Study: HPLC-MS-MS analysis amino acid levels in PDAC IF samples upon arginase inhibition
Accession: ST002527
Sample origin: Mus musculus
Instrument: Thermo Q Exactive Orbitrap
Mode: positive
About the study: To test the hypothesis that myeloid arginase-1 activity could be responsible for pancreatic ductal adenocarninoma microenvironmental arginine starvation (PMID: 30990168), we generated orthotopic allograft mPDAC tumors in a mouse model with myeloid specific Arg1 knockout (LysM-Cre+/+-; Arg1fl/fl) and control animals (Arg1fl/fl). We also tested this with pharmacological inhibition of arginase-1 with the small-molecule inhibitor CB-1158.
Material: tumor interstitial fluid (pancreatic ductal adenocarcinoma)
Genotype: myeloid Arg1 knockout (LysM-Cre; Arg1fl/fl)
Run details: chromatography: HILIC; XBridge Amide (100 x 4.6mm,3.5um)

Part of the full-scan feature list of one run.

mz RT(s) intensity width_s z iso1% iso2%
158.1649 504 6.6e5 17 1 8 -
213.0632 504 5.1e5 7 - - -
332.0946 504 2.3e5 8 - - -
194.1173 504 2.2e5 20 - - -
161.0917 504 1.7e5 13 - - -
292.1020 504 1.7e5 8 - - -
174.0332 504 1.4e5 11 - - -
274.0916 504 1.2e5 10 - - -
267.1337 504 8.3e4 8 - - -
370.0499 504 8.2e4 8 - - -
116.1068 504 7.5e4 24 - - -
262.2010 504 7.1e4 16 - - -
60.0558 504 6.4e4 14 - - -
82.0262 504 6.0e4 16 - - -
375.0976 504 5.7e4 19 - - -
150.1123 504 4.8e4 10 - - -
140.1180 504 4.3e4 10 - - -
236.9978 504 4.2e4 7 - - -
126.0912 504 4.1e4 17 - - -
147.0764 504 3.8e4 14 - - -
120.1016 506 3.1e5 27 - - -
104.1192 506 3.0e5 8 - - -
222.0046 506 3.0e5 11 - - -
178.9713 506 2.9e5 8 - - -
215.2227 506 2.8e5 26 - - -
197.0893 506 2.8e5 11 - - -
257.0030 506 2.6e5 8 - - -
162.9971 506 1.6e5 5 - - -
245.1856 506 1.6e5 8 - - -
194.9452 506 1.6e5 7 - - -
188.1755 506 1.5e5 22 - - -
272.9768 506 1.1e5 7 - - -
259.0574 506 8.8e4 11 - - -
114.8927 506 8.6e4 26 - - -
164.1277 506 7.6e4 13 - - -
270.9822 506 7.5e4 11 - - -
252.9717 506 7.2e4 8 - - -
122.9642 506 6.7e4 10 - - -
180.9783 506 6.4e4 6 - - -
190.9714 506 6.1e4 16 - - -
278.9547 506 5.8e4 7 - - -
135.0027 506 5.6e4 14 - - -
233.0766 506 5.4e4 5 - - -
149.0707 506 4.7e4 17 - - -
99.0553 506 4.7e4 16 - - -
125.1072 506 4.5e4 8 - - -
172.1330 506 4.2e4 6 - - -
134.1173 506 4.1e4 14 - - -
139.0865 506 3.1e4 9 - - -
92.0163 507 2.2e5 10 - - -
138.9380 507 1.5e5 10 - - -
78.9556 507 1.4e5 13 - - -
244.0940 507 1.4e5 11 - - -
235.9927 507 1.2e5 7 - - -
153.9909 507 1.2e5 8 - - -
169.9646 507 9.3e4 7 - - -
246.2057 507 8.2e4 14 - - -
251.9665 507 7.2e4 6 - - -
106.0456 507 7.1e4 18 - - -
240.0651 507 6.6e4 32 - - -
196.9522 507 6.5e4 20 - - -
144.9273 507 6.3e4 7 - - -
290.0861 507 4.0e4 5 - - -
255.0084 507 4.0e4 10 - - -
162.0886 509 3.4e5 14 - - -
243.1830 509 1.5e5 7 - - -
186.9949 509 1.3e5 8 - - -
218.9427 509 1.2e5 10 - - -
202.9689 509 1.2e5 11 - - -
290.1592 509 7.2e4 7 - - -
114.0547 509 7.1e4 14 - - -
185.0212 509 7.0e4 11 - - -
164.0916 509 6.9e4 21 - - -
227.2225 509 6.9e4 17 - - -
82.0480 509 6.6e4 30 - - -
367.1487 510 4.6e5 11 1 22 -
149.9926 510 4.6e5 10 - - -
134.0184 510 4.5e5 10 - - -
118.1225 510 3.8e5 11 - - -
90.0518 510 2.4e5 6 - - -
220.1651 510 1.7e5 10 - - -
146.0187 510 1.6e5 22 - - -
165.9659 510 1.5e5 10 - - -
102.0913 510 1.5e5 31 - - -
94.9295 510 1.4e5 11 - - -
151.0963 510 1.1e5 29 - - -
127.0864 510 8.5e4 23 - - -
85.0277 510 5.7e4 7 - - -
62.9819 510 4.1e4 6 - - -
176.0406 511 3.7e5 9 - - -
131.3707 511 1.4e5 11 - - -
301.1012 511 9.1e4 6 - - -
208.1622 511 5.8e4 24 - - -
192.0142 513 4.9e5 10 - - -
152.0219 513 3.4e5 9 - - -
91.0518 513 2.0e5 14 - - -
207.9880 513 2.0e5 9 - - -
230.0444 513 1.6e5 11 - - -
271.0708 513 1.4e5 9 - - -
171.0292 513 1.3e5 7 - - -
